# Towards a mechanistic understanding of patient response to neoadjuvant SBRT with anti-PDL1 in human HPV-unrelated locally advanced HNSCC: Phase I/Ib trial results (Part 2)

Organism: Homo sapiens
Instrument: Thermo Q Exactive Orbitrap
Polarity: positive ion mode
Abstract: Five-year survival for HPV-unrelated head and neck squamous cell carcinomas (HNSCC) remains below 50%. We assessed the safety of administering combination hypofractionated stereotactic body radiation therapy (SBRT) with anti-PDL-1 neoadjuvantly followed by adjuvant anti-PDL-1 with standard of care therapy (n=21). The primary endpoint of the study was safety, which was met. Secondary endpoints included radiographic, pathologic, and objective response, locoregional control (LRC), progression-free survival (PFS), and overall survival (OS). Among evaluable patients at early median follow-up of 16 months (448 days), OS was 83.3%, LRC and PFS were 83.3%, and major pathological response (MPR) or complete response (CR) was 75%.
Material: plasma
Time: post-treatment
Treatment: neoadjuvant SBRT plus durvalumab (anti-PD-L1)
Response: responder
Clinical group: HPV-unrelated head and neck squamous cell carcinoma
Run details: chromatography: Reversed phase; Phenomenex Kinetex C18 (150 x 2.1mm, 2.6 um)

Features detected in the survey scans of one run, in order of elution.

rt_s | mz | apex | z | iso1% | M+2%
109 | 182.012 | 7.3e4 | - | - | -
109 | 151.096 | 7.2e4 | - | - | -
109 | 116.070 | 7.0e4 | - | - | -
109 | 171.034 | 6.3e4 | - | - | -
110 | 91.006 | 3.7e5 | - | - | -
110 | 273.169 | 3.5e5 | - | - | -
110 | 174.957 | 3.3e5 | - | - | -
110 | 185.114 | 2.4e5 | - | - | -
110 | 659.834 | 2.3e5 | - | - | -
110 | 109.022 | 2.1e5 | - | - | -
110 | 178.991 | 1.6e5 | - | - | -
110 | 98.014 | 1.6e5 | - | - | -
110 | 398.326 | 1.5e5 | - | - | -
110 | 138.995 | 1.4e5 | - | - | -
110 | 176.952 | 1.4e5 | - | - | -
110 | 69.045 | 1.2e5 | - | - | -
110 | 255.159 | 1.2e5 | - | - | -
110 | 313.162 | 1.0e5 | - | - | -
110 | 718.279 | 9.3e4 | - | - | -
110 | 190.979 | 3.3e5 | - | - | -
110 | 110.522 | 2.4e5 | - | - | -
110 | 91.504 | 1.9e5 | - | - | -
110 | 181.086 | 1.9e5 | - | - | -
110 | 200.070 | 1.7e5 | - | - | -
110 | 137.096 | 1.5e5 | - | - | -
110 | 194.975 | 1.3e5 | - | - | -
110 | 130.522 | 1.1e5 | - | - | -
110 | 172.975 | 1.1e5 | - | - | -
110 | 499.047 | 3.6e5 | - | - | -
110 | 259.117 | 1.7e5 | - | - | -
110 | 444.316 | 1.3e5 | - | - | -
110 | 103.050 | 9.2e4 | - | - | -
110 | 166.991 | 7.4e4 | - | - | -
111 | 86.096 | 3.9e5 | - | - | -
111 | 186.059 | 2.7e5 | - | - | -
111 | 81.045 | 2.6e5 | - | - | -
111 | 244.011 | 2.4e5 | - | - | -
111 | 560.305 | 2.2e5 | - | - | -
111 | 242.011 | 1.9e5 | - | - | -
111 | 81.070 | 1.8e5 | - | - | -
111 | 400.290 | 1.8e5 | - | - | -
111 | 251.185 | 1.5e5 | - | - | -
111 | 327.086 | 1.4e5 | - | - | -
111 | 135.080 | 1.4e5 | - | - | -
111 | 193.122 | 1.3e5 | - | - | -
111 | 327.076 | 1.3e5 | - | - | -
111 | 356.264 | 1.3e5 | - | - | -
111 | 225.112 | 1.3e5 | - | - | -
111 | 165.091 | 1.3e5 | - | - | -
111 | 135.117 | 1.1e5 | - | - | -
111 | 636.758 | 1.0e5 | - | - | -
111 | 127.112 | 9.3e4 | - | - | -
111 | 132.055 | 8.6e4 | - | - | -
111 | 143.107 | 8.6e4 | - | - | -
111 | 211.132 | 6.1e4 | - | - | -
111 | 303.101 | 5.8e4 | - | - | -
111 | 90.055 | 5.3e4 | - | - | -
111 | 185.059 | 3.7e5 | - | - | -
111 | 482.295 | 3.2e5 | - | - | -
111 | 170.081 | 2.6e5 | - | - | -
111 | 164.546 | 2.2e5 | - | - | -
111 | 336.078 | 2.1e5 | - | - | -
111 | 274.183 | 1.9e5 | - | - | -
111 | 277.101 | 1.9e5 | - | - | -
111 | 471.277 | 1.7e5 | - | - | -
111 | 323.034 | 1.7e5 | - | - | -
111 | 69.069 | 1.6e5 | - | - | -
111 | 146.118 | 1.6e5 | - | - | -
111 | 184.560 | 1.2e5 | - | - | -
111 | 123.117 | 1.2e5 | - | - | -
111 | 338.075 | 1.1e5 | - | - | -
111 | 246.006 | 1.1e5 | - | - | -
111 | 96.081 | 1.1e5 | - | - | -
111 | 334.077 | 9.6e4 | - | - | -
111 | 125.096 | 9.4e4 | - | - | -
111 | 171.138 | 6.2e4 | - | - | -
111 | 214.143 | 3.5e5 | - | - | -
111 | 169.122 | 3.5e5 | - | - | -
111 | 513.247 | 3.1e5 | - | - | -
111 | 133.101 | 2.9e5 | - | - | -
111 | 514.185 | 2.8e5 | - | - | -
111 | 518.192 | 1.9e5 | - | - | -
111 | 559.162 | 1.5e5 | - | - | -
111 | 245.009 | 1.3e5 | - | - | -
111 | 299.127 | 1.2e5 | - | - | -
111 | 115.074 | 6.3e4 | - | - | -
112 | 285.037 | 3.8e5 | - | - | -
112 | 154.122 | 2.7e5 | - | - | -
112 | 527.182 | 2.7e5 | - | - | -
112 | 327.216 | 2.4e5 | - | - | -
112 | 205.143 | 2.3e5 | - | - | -
112 | 186.558 | 1.9e5 | - | - | -
112 | 153.138 | 1.9e5 | - | - | -
112 | 102.066 | 1.6e5 | - | - | -
112 | 520.339 | 1.5e5 | - | - | -
112 | 287.033 | 1.5e5 | - | - | -
112 | 166.045 | 1.3e5 | - | - | -
112 | 526.183 | 1.2e5 | - | - | -
112 | 482.323 | 1.2e5 | - | - | -
112 | 334.185 | 1.1e5 | - | - | -
112 | 291.195 | 1.1e5 | - | - | -
112 | 508.376 | 1.0e5 | - | - | -
112 | 326.032 | 1.0e5 | - | - | -
112 | 85.067 | 9.6e4 | - | - | -
112 | 546.353 | 8.9e4 | - | - | -
112 | 219.138 | 6.2e4 | - | - | -
112 | 315.143 | 3.4e5 | - | - | -
112 | 371.110 | 2.5e5 | - | - | -
112 | 227.127 | 1.9e5 | - | - | -
112 | 345.227 | 1.9e5 | - | - | -
112 | 380.255 | 1.1e5 | - | - | -
112 | 89.059 | 8.1e4 | - | - | -
112 | 328.248 | 1.6e5 | - | - | -
112 | 267.120 | 1.3e5 | - | - | -
112 | 389.073 | 1.2e5 | - | - | -
112 | 390.071 | 1.1e5 | - | - | -
112 | 507.233 | 1.0e5 | - | - | -
112 | 145.122 | 9.8e4 | - | - | -
112 | 387.073 | 8.9e4 | - | - | -
112 | 393.199 | 7.6e4 | - | - | -
112 | 184.133 | 7.2e4 | - | - | -
113 | 208.073 | 3.5e5 | - | - | -
113 | 209.117 | 2.4e5 | - | - | -
113 | 102.034 | 2.2e5 | - | - | -
113 | 199.169 | 1.5e5 | - | - | -
113 | 367.209 | 1.5e5 | - | - | -
113 | 850.467 | 1.3e5 | - | - | -
113 | 442.300 | 8.4e4 | - | - | -
113 | 157.994 | 8.1e4 | - | - | -
113 | 242.982 | 8.0e4 | - | - | -
113 | 89.008 | 6.6e4 | - | - | -
113 | 392.698 | 6.6e4 | - | - | -
113 | 328.219 | 6.5e4 | - | - | -
113 | 140.991 | 6.3e4 | - | - | -
113 | 140.996 | 6.1e4 | - | - | -
113 | 126.972 | 6.1e4 | - | - | -
113 | 86.060 | 5.9e4 | - | - | -
113 | 103.086 | 5.7e4 | - | - | -
113 | 303.180 | 5.7e4 | - | - | -
113 | 750.452 | 5.6e4 | - | - | -
113 | 108.023 | 5.6e4 | - | - | -
113 | 117.959 | 5.4e4 | - | - | -
113 | 103.507 | 5.4e4 | - | - | -
113 | 235.132 | 5.3e4 | - | - | -
113 | 184.073 | 2.5e5 | - | - | -
113 | 216.981 | 2.4e5 | - | - | -
113 | 74.096 | 2.3e5 | - | - | -
113 | 174.957 | 1.7e5 | - | - | -
113 | 213.983 | 1.3e5 | - | - | -
113 | 91.054 | 1.1e5 | - | - | -
113 | 176.952 | 9.7e4 | - | - | -
113 | 615.373 | 9.4e4 | - | - | -
113 | 309.227 | 7.8e4 | - | - | -
113 | 390.284 | 7.8e4 | - | - | -
113 | 295.648 | 7.8e4 | - | - | -
113 | 346.009 | 7.8e4 | - | - | -
113 | 102.509 | 7.3e4 | - | - | -
113 | 125.000 | 7.0e4 | - | - | -
113 | 299.149 | 6.4e4 | - | - | -
113 | 141.959 | 6.4e4 | - | - | -
113 | 228.007 | 6.2e4 | - | - | -
113 | 136.062 | 6.1e4 | - | - | -
113 | 183.020 | 5.8e4 | - | - | -
113 | 137.987 | 5.6e4 | - | - | -
113 | 523.298 | 5.5e4 | - | - | -
113 | 309.206 | 4.7e4 | - | - | -
113 | 297.146 | 3.5e5 | - | - | -
113 | 223.988 | 3.4e5 | - | - | -
113 | 296.146 | 3.1e5 | 2 | 32 | -
113 | 317.660 | 2.9e5 | 2 | 35 | -
113 | 207.017 | 1.9e5 | - | - | -
113 | 172.956 | 1.8e5 | - | - | -
113 | 95.060 | 1.5e5 | - | - | -
113 | 207.102 | 1.2e5 | - | - | -
113 | 269.136 | 1.2e5 | - | - | -
113 | 217.979 | 1.1e5 | - | - | -
113 | 318.657 | 1.1e5 | 2 | 49 | -
113 | 524.299 | 1.0e5 | 2 | 80 | -
113 | 218.978 | 8.2e4 | - | - | -
113 | 353.136 | 7.8e4 | - | - | -
113 | 130.086 | 7.7e4 | - | - | -
113 | 172.975 | 6.8e4 | - | - | -
113 | 133.530 | 6.7e4 | - | - | -
113 | 150.996 | 6.3e4 | - | - | -
113 | 108.067 | 5.8e4 | - | - | -
113 | 588.235 | 5.6e4 | - | - | -
113 | 165.983 | 5.4e4 | - | - | -
113 | 82.998 | 3.6e4 | - | - | -
114 | 626.353 | 3.8e5 | 1 | 34 | 17
114 | 297.645 | 3.6e5 | 2 | 41 | -
114 | 643.379 | 1.4e5 | - | - | -
114 | 107.070 | 1.4e5 | - | - | -
114 | 185.114 | 1.4e5 | - | - | -
114 | 336.238 | 1.2e5 | - | - | -
114 | 212.164 | 8.8e4 | - | - | -
114 | 306.152 | 8.4e4 | - | - | -
114 | 115.086 | 8.3e4 | - | - | -
114 | 450.321 | 8.2e4 | - | - | -
114 | 133.033 | 5.3e4 | - | - | -
114 | 313.162 | 1.2e5 | - | - | -
114 | 386.289 | 7.5e4 | - | - | -
114 | 308.206 | 6.6e4 | - | - | -
114 | 245.138 | 3.0e5 | - | - | -
114 | 301.284 | 2.7e5 | - | - | -
114 | 264.268 | 2.4e5 | - | - | -
114 | 110.522 | 1.3e5 | - | - | -
114 | 318.300 | 9.4e4 | - | - | -
114 | 429.151 | 7.7e4 | - | - | -
114 | 211.169 | 4.9e4 | - | - | -
114 | 240.232 | 4.2e4 | - | - | -
115 | 302.214 | 2.2e5 | - | - | -
115 | 290.268 | 2.1e5 | - | - | -
115 | 363.218 | 1.9e5 | - | - | -
115 | 139.112 | 9.5e4 | - | - | -
115 | 544.368 | 6.9e4 | - | - | -
115 | 305.159 | 6.3e4 | - | - | -
115 | 285.289 | 6.3e4 | - | - | -
115 | 161.096 | 5.5e4 | - | - | -
115 | 70.492 | 2.9e4 | - | - | -
115 | 183.078 | 2.5e5 | - | - | -
115 | 111.044 | 2.4e5 | - | - | -
115 | 646.415 | 1.6e5 | 1 | 34 | -
115 | 412.290 | 1.4e5 | - | - | -
115 | 456.316 | 1.1e5 | - | - | -
115 | 500.342 | 8.3e4 | - | - | -
115 | 104.959 | 7.8e4 | - | - | -
115 | 368.263 | 7.0e4 | - | - | -
115 | 89.068 | 5.8e4 | - | - | -
115 | 588.394 | 5.4e4 | - | - | -
115 | 242.175 | 3.6e4 | - | - | -
115 | 153.127 | 3.5e4 | - | - | -
115 | 738.390 | 3.7e5 | 1 | 44 | -
115 | 418.102 | 3.5e5 | - | - | -
115 | 878.498 | 2.8e5 | - | - | -
115 | 197.117 | 2.7e5 | - | - | -
115 | 856.517 | 2.1e5 | 1 | 45 | -
115 | 399.141 | 2.1e5 | - | - | -
115 | 69.070 | 1.9e5 | - | - | -
115 | 415.104 | 1.6e5 | - | - | -
115 | 419.099 | 1.6e5 | - | - | -
115 | 765.328 | 1.2e5 | - | - | -
115 | 325.164 | 1.1e5 | - | - | -
115 | 404.227 | 8.9e4 | - | - | -
115 | 219.159 | 8.6e4 | - | - | -
115 | 263.185 | 8.4e4 | - | - | -
115 | 410.102 | 8.2e4 | - | - | -
115 | 225.159 | 8.0e4 | - | - | -
115 | 405.149 | 5.5e4 | - | - | -
115 | 267.135 | 5.4e4 | - | - | -
115 | 882.531 | 4.3e4 | - | - | -
116 | 291.180 | 2.2e5 | - | - | -
116 | 142.123 | 1.9e5 | - | - | -
116 | 129.127 | 1.4e5 | - | - | -
116 | 356.279 | 1.0e5 | - | - | -
116 | 200.164 | 5.3e4 | - | - | -
116 | 369.351 | 3.5e4 | - | - | -
116 | 815.691 | 3.1e4 | - | - | -
116 | 111.117 | 4.3e4 | - | - | -
116 | 213.142 | 2.6e4 | - | - | -
116 | 226.180 | 3.6e5 | 1 | 16 | -
116 | 244.190 | 3.1e5 | - | - | -
116 | 381.167 | 2.0e5 | - | - | -
116 | 466.315 | 2.0e5 | - | - | -
116 | 344.279 | 1.8e5 | - | - | -
116 | 426.225 | 1.1e5 | - | - | -
116 | 904.515 | 5.1e4 | - | - | -
116 | 742.573 | 4.1e4 | - | - | -
116 | 113.517 | 3.9e4 | - | - | -
116 | 408.747 | 2.9e4 | - | - | -
117 | 147.977 | 3.9e5 | - | - | -
117 | 782.568 | 3.6e5 | 1 | 43 | -
117 | 544.337 | 3.5e5 | 1 | 21 | -
117 | 731.605 | 3.0e5 | 1 | 30 | -
117 | 701.558 | 2.9e5 | 1 | 45 | -
117 | 158.998 | 2.9e5 | - | - | -
117 | 541.225 | 2.6e5 | - | - | -
117 | 186.131 | 2.5e5 | - | - | -
117 | 808.582 | 2.4e5 | 1 | 32 | -
117 | 813.683 | 2.3e5 | - | - | -
117 | 90.507 | 2.2e5 | - | - | -
117 | 811.667 | 1.7e5 | 1 | 61 | -
117 | 255.206 | 1.7e5 | - | - | -
117 | 729.590 | 1.6e5 | 1 | 46 | -
117 | 785.651 | 1.5e5 | 1 | 66 | -
117 | 450.321 | 1.5e5 | - | - | -
117 | 121.966 | 1.4e5 | - | - | -
117 | 131.962 | 1.4e5 | - | - | -
117 | 155.107 | 1.4e5 | - | - | -
117 | 105.042 | 1.4e5 | - | - | -
117 | 198.149 | 1.3e5 | - | - | -
117 | 223.132 | 1.3e5 | - | - | -
117 | 759.636 | 1.3e5 | 1 | 32 | -
117 | 689.558 | 1.2e5 | 1 | 55 | -
117 | 290.139 | 1.2e5 | - | - | -
117 | 432.310 | 1.2e5 | - | - | -
117 | 160.996 | 1.1e5 | - | - | -
117 | 734.568 | 1.1e5 | 1 | 51 | -
117 | 799.668 | 1.0e5 | - | - | -
117 | 175.954 | 1.0e5 | - | - | -
117 | 448.305 | 9.8e4 | - | - | -
117 | 675.542 | 9.8e4 | - | - | -
117 | 214.253 | 9.3e4 | - | - | -
117 | 368.279 | 9.2e4 | - | - | -
117 | 251.127 | 9.0e4 | - | - | -
117 | 794.605 | 7.3e4 | 1 | 41 | -
117 | 362.217 | 6.8e4 | - | - | -
117 | 352.291 | 6.7e4 | - | - | -
117 | 347.206 | 6.6e4 | - | - | -
117 | 211.132 | 6.6e4 | - | - | -
117 | 772.584 | 6.5e4 | - | - | -
117 | 732.553 | 6.3e4 | - | - | -
117 | 289.641 | 6.3e4 | - | - | -
117 | 310.154 | 6.2e4 | 2 | 64 | -
117 | 137.096 | 6.2e4 | - | - | -
117 | 85.078 | 6.0e4 | - | - | -
117 | 235.132 | 5.7e4 | - | - | -
117 | 181.122 | 5.6e4 | - | - | -
117 | 140.996 | 5.5e4 | - | - | -
117 | 768.589 | 5.5e4 | - | - | -
117 | 550.386 | 4.6e4 | - | - | -
117 | 83.038 | 4.5e4 | - | - | -
117 | 716.521 | 4.4e4 | - | - | -
117 | 744.587 | 4.4e4 | - | - | -
117 | 757.621 | 4.3e4 | - | - | -
117 | 392.227 | 4.3e4 | - | - | -
117 | 83.084 | 4.3e4 | - | - | -
117 | 750.543 | 4.2e4 | - | - | -
117 | 757.555 | 4.0e4 | - | - | -
117 | 746.568 | 4.0e4 | - | - | -
117 | 836.614 | 3.8e4 | - | - | -
117 | 176.952 | 3.8e4 | - | - | -
117 | 724.527 | 3.6e4 | - | - | -
117 | 183.020 | 2.8e4 | - | - | -
117 | 370.294 | 2.8e5 | 1 | 26 | -
117 | 519.243 | 1.4e5 | - | - | -
117 | 330.246 | 8.3e4 | - | - | -
117 | 83.040 | 2.6e4 | - | - | -
117 | 102.074 | 2.3e4 | - | - | -
117 | 177.091 | 6.9e4 | - | - | -
117 | 254.247 | 2.9e4 | - | - | -
117 | 133.960 | 2.5e4 | - | - | -
117 | 558.384 | 7.6e4 | - | - | -
118 | 273.169 | 3.3e5 | - | - | -
118 | 257.174 | 2.1e5 | - | - | -
118 | 302.305 | 1.3e5 | - | - | -
118 | 814.686 | 1.2e5 | - | - | -
118 | 470.331 | 1.2e5 | - | - | -
118 | 457.182 | 1.1e5 | - | - | -
118 | 111.044 | 1.1e5 | - | - | -
118 | 426.305 | 1.0e5 | - | - | -
118 | 914.559 | 9.4e4 | 1 | 48 | -
118 | 129.091 | 9.3e4 | - | - | -
118 | 514.357 | 9.2e4 | - | - | -
118 | 256.190 | 8.9e4 | - | - | -
118 | 476.145 | 8.5e4 | - | - | -
118 | 129.054 | 8.2e4 | - | - | -
118 | 188.099 | 8.2e4 | - | - | -
118 | 475.147 | 8.1e4 | - | - | -
118 | 275.148 | 7.3e4 | - | - | -
118 | 258.590 | 6.9e4 | - | - | -
118 | 854.472 | 6.7e4 | - | - | -
118 | 135.117 | 5.7e4 | - | - | -
118 | 123.964 | 5.5e4 | - | - | -
118 | 227.200 | 5.3e4 | - | - | -
118 | 238.576 | 5.1e4 | - | - | -
118 | 83.123 | 3.3e4 | - | - | -
118 | 141.994 | 3.3e4 | - | - | -
118 | 725.556 | 2.9e4 | - | - | -
118 | 219.976 | 1.6e4 | - | - | -
118 | 275.185 | 1.9e5 | 1 | 22 | -
118 | 181.086 | 4.1e4 | - | - | -
118 | 297.167 | 3.7e4 | - | - | -
118 | 213.196 | 3.4e4 | - | - | -
118 | 240.232 | 3.3e4 | - | - | -
118 | 427.295 | 2.6e4 | - | - | -
118 | 770.603 | 2.3e4 | - | - | -
118 | 118.065 | 2.1e4 | - | - | -
118 | 343.295 | 2.2e5 | 1 | 21 | -
118 | 91.006 | 4.0e4 | - | - | -
119 | 214.180 | 8.6e4 | - | - | -
119 | 594.311 | 5.9e4 | - | - | -
119 | 300.289 | 5.1e4 | - | - | -
119 | 227.164 | 3.6e4 | - | - | -
119 | 197.153 | 2.6e4 | - | - | -
119 | 282.278 | 2.1e4 | - | - | -
119 | 400.764 | 1.6e4 | - | - | -
119 | 372.310 | 6.3e4 | - | - | -
119 | 583.254 | 2.2e4 | - | - | -
120 | 304.299 | 3.6e5 | 1 | 26 | -
120 | 321.019 | 1.8e5 | - | - | -
120 | 592.332 | 1.5e5 | 1 | 40 | -
120 | 323.016 | 1.2e5 | - | - | -
120 | 529.263 | 5.7e4 | - | - | -
120 | 813.619 | 5.5e4 | 1 | 32 | -
120 | 423.288 | 5.0e4 | - | - | -
120 | 125.096 | 3.7e4 | - | - | -
120 | 193.122 | 3.2e4 | - | - | -
120 | 616.426 | 3.0e4 | - | - | -
120 | 217.122 | 2.8e4 | - | - | -
120 | 352.792 | 2.8e4 | - | - | -
